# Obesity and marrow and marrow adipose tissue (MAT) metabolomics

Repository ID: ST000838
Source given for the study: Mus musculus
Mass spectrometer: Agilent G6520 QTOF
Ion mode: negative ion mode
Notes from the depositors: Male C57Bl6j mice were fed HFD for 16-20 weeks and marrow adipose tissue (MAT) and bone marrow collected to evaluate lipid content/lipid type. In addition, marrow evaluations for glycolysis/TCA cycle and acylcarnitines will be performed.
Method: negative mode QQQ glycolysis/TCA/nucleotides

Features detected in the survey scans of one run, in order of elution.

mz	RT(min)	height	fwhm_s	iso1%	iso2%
279.234	17.53	8.6e2	38	-	-
470.258	17.53	7.1e2	9	-	-
581.352	17.53	3.6e2	8	-	-
168.991	17.55	5.7e2	16	-	-
516.287	17.55	4.1e2	13	-	-
326.021	17.55	4.0e2	6	-	-
514.298	17.55	2.8e2	6	-	-
515.294	17.56	6.7e2	7	-	-
822.105	17.56	4.9e2	9	-	-
686.104	17.58	7.6e2	6	-	-
350.866	17.58	3.6e2	7	-	-
397.865	17.60	5.2e2	18	-	-
187.095	17.61	5.2e2	7	-	-
338.896	17.61	5.2e2	21	-	-
329.029	17.61	4.8e2	13	-	-
442.867	17.61	4.0e2	20	-	-
579.327	17.63	4.8e2	13	-	-
418.227	17.65	5.4e2	10	-	-
513.292	17.66	6.2e2	4	-	-
445.241	17.66	4.0e2	13	-	-
291.084	17.68	6.7e2	7	-	-
297.154	17.68	5.1e2	7	-	-
380.978	17.68	4.8e2	11	-	-
274.055	17.68	4.6e2	7	-	-
172.833	17.70	6.4e2	6	-	-
440.870	17.70	4.2e2	11	-	-
311.907	17.71	8.8e2	19	-	-
314.907	17.71	6.0e2	29	-	-
460.234	17.71	4.7e2	17	-	-
398.862	17.71	4.4e2	13	-	-
490.803	17.71	3.3e2	6	-	-
515.288	17.73	8.6e2	20	48	79
671.334	17.73	5.8e2	32	-	-
306.078	17.73	4.8e2	14	-	-
430.836	17.73	4.5e2	20	-	-
195.992	17.73	4.4e2	17	-	-
187.097	17.73	4.3e2	25	-	-
103.003	17.73	3.4e2	8	-	-
490.285	17.75	8.2e2	16	-	-
449.289	17.75	5.8e2	15	-	-
531.308	17.75	5.6e2	11	-	-
412.828	17.75	5.0e2	11	-	-
395.867	17.75	5.0e2	19	-	-
532.318	17.75	5.0e2	13	-	-
464.271	17.75	5.0e2	27	-	-
663.342	17.75	4.9e2	10	-	-
233.061	17.75	4.9e2	11	-	-
514.290	17.75	4.2e2	7	-	-
259.925	17.75	3.9e2	9	-	-
279.233	17.76	6.9e2	6	-	-
339.034	17.76	6.8e2	22	-	-
446.236	17.76	6.7e2	6	-	-
418.232	17.76	6.0e2	5	-	-
434.298	17.76	4.8e2	13	-	-
371.870	17.76	4.4e2	16	-	-
337.899	17.78	7.7e2	20	-	-
372.868	17.78	7.0e2	23	-	-
176.046	17.78	5.5e2	10	-	-
605.346	17.78	4.4e2	6	-	-
546.314	17.78	4.2e2	9	-	-
435.293	17.78	3.4e2	7	-	-
209.935	17.80	8.1e2	17	-	-
505.280	17.80	6.7e2	15	-	-
412.823	17.80	3.7e2	10	-	-
197.958	17.80	3.4e2	6	-	-
460.243	17.80	3.4e2	10	-	-
315.047	17.80	3.1e2	9	-	-
329.093	17.80	2.8e2	10	-	-
289.910	17.81	8.3e2	31	-	-
290.906	17.81	5.5e2	6	-	-
527.279	17.81	5.0e2	13	-	-
136.936	17.81	4.7e2	68	-	-
477.266	17.81	4.5e2	13	-	-
375.189	17.81	3.3e2	9	-	-
673.332	17.83	4.4e2	24	-	-
491.274	17.83	4.3e2	18	-	-
173.078	17.83	4.2e2	14	-	-
579.331	17.83	3.9e2	32	-	-
328.959	17.85	6.6e2	11	-	-
130.993	17.85	5.2e2	9	-	-
112.051	17.85	4.1e2	11	-	-
284.268	17.86	8.7e2	46	-	-
455.097	17.86	5.8e2	11	-	-
334.949	17.86	4.2e2	7	-	-
313.053	17.88	5.1e2	12	-	-
311.169	17.88	4.8e2	8	-	-
462.949	17.90	6.8e2	11	-	-
447.269	17.90	4.2e2	6	-	-
188.982	17.90	3.9e2	27	-	-
519.052	17.91	6.8e2	5	-	-
118.943	17.91	6.7e2	7	-	-
525.072	17.91	6.4e2	7	-	-
560.879	17.91	5.4e2	9	-	-
314.911	17.91	4.9e2	6	-	-
293.895	17.91	4.6e2	7	-	-
368.919	17.93	5.6e2	7	-	-
474.949	17.93	5.5e2	7	-	-
421.001	17.93	5.4e2	8	-	-
323.000	17.93	5.0e2	10	-	-
264.044	17.93	4.1e2	10	-	-
445.236	17.93	3.9e2	14	-	-
534.809	17.95	5.9e2	19	-	-
378.974	17.95	5.9e2	8	-	-
300.978	17.95	3.8e2	7	-	-
119.034	17.96	5.8e2	4	-	-
115.003	17.96	4.8e2	6	-	-
579.076	17.96	3.3e2	6	-	-
395.872	17.96	3.0e2	6	-	-
444.905	17.98	6.1e2	8	-	-
374.997	17.98	4.5e2	9	-	-
440.877	17.98	2.7e2	5	-	-
549.067	18.00	7.2e2	8	-	-
173.960	18.00	7.2e2	11	-	-
697.356	18.00	3.7e2	7	-	-
348.989	18.01	6.3e2	6	-	-
116.070	18.01	5.7e2	6	-	-
505.282	18.01	5.2e2	11	-	-
491.270	18.01	3.0e2	7	-	-
504.289	18.03	8.5e2	5	-	-
198.998	18.03	5.0e2	7	-	-
673.340	18.03	3.1e2	11	-	-
257.934	18.05	6.5e2	15	-	-
426.900	18.05	4.6e2	5	-	-
344.001	18.05	4.5e2	13	-	-
477.271	18.05	3.8e2	10	-	-
458.222	18.05	3.1e2	13	-	-
335.904	18.08	7.4e2	47	-	-
314.904	18.08	6.6e2	13	-	-
176.046	18.08	6.3e2	8	-	-
395.865	18.08	4.5e2	8	-	-
486.258	18.10	4.8e2	18	-	-
558.072	18.10	4.6e2	9	-	-
403.000	18.11	4.7e2	13	-	-
380.907	18.11	4.5e2	10	-	-
156.945	18.11	3.5e2	6	-	-
504.302	18.13	7.1e2	8	-	-
191.020	18.13	4.1e2	13	-	-
398.865	18.13	3.5e2	14	-	-
514.292	18.13	3.2e2	13	-	-
472.252	18.14	5.2e2	23	-	-
155.947	18.14	4.3e2	27	-	-
517.277	18.16	8.2e2	26	-	-
419.215	18.16	5.6e2	15	-	-
168.989	18.16	5.0e2	39	-	-
546.312	18.16	4.7e2	7	-	-
136.936	18.16	4.4e2	16	-	-
255.822	18.16	3.5e2	6	-	-
464.271	18.18	4.9e2	31	-	-
313.055	18.18	4.6e2	20	-	-
456.831	18.18	3.9e2	24	-	-
299.819	18.18	3.8e2	8	-	-
197.958	18.18	3.5e2	11	-	-
517.284	18.19	6.9e2	13	-	-
274.052	18.19	5.4e2	23	-	-
116.073	18.19	5.3e2	6	-	-
506.298	18.19	3.2e2	10	-	-
435.290	18.19	3.2e2	5	-	-
327.020	18.21	8.1e2	22	-	-
499.278	18.21	6.2e2	24	-	-
297.823	18.21	5.6e2	10	-	-
531.310	18.21	4.4e2	16	-	-
395.871	18.21	3.8e2	19	-	-
442.865	18.23	6.9e2	9	-	-
372.867	18.23	4.9e2	20	-	-
434.300	18.23	3.7e2	12	-	-
397.865	18.24	5.8e2	23	-	-
491.268	18.24	4.9e2	6	-	-
665.335	18.24	3.0e2	12	-	-
471.947	18.26	5.0e2	14	-	-
671.329	18.26	4.5e2	10	-	-
458.230	18.26	3.2e2	6	-	-
260.919	18.26	3.0e2	9	-	-
293.895	18.28	7.4e2	15	-	-
784.150	18.28	6.2e2	8	-	-
402.994	18.28	4.9e2	10	-	-
440.875	18.28	4.5e2	17	-	-
531.302	18.29	5.5e2	23	-	-
341.033	18.29	4.1e2	11	-	-
229.014	18.29	3.8e2	9	-	-
250.984	18.29	3.6e2	9	-	-
209.933	18.31	7.8e2	12	-	-
233.060	18.31	4.4e2	8	-	-
697.348	18.31	3.2e2	16	-	-
444.873	18.31	2.9e2	7	-	-
339.037	18.34	6.2e2	20	-	-
119.031	18.34	6.1e2	20	-	-
311.170	18.34	4.1e2	8	-	-
170.833	18.34	3.2e2	6	-	-
636.358	18.34	3.1e2	12	-	-
421.230	18.36	5.5e2	8	-	-
211.934	18.36	4.5e2	18	-	-
499.284	18.36	4.2e2	7	-	-
546.318	18.38	5.2e2	31	-	-
133.016	18.38	4.4e2	4	-	-
372.873	18.39	4.0e2	12	-	-
235.925	18.39	3.8e2	9	-	-
250.977	18.39	3.5e2	12	-	-
136.937	18.41	5.7e2	16	-	-
460.237	18.41	5.1e2	9	-	-
514.304	18.41	3.9e2	8	-	-
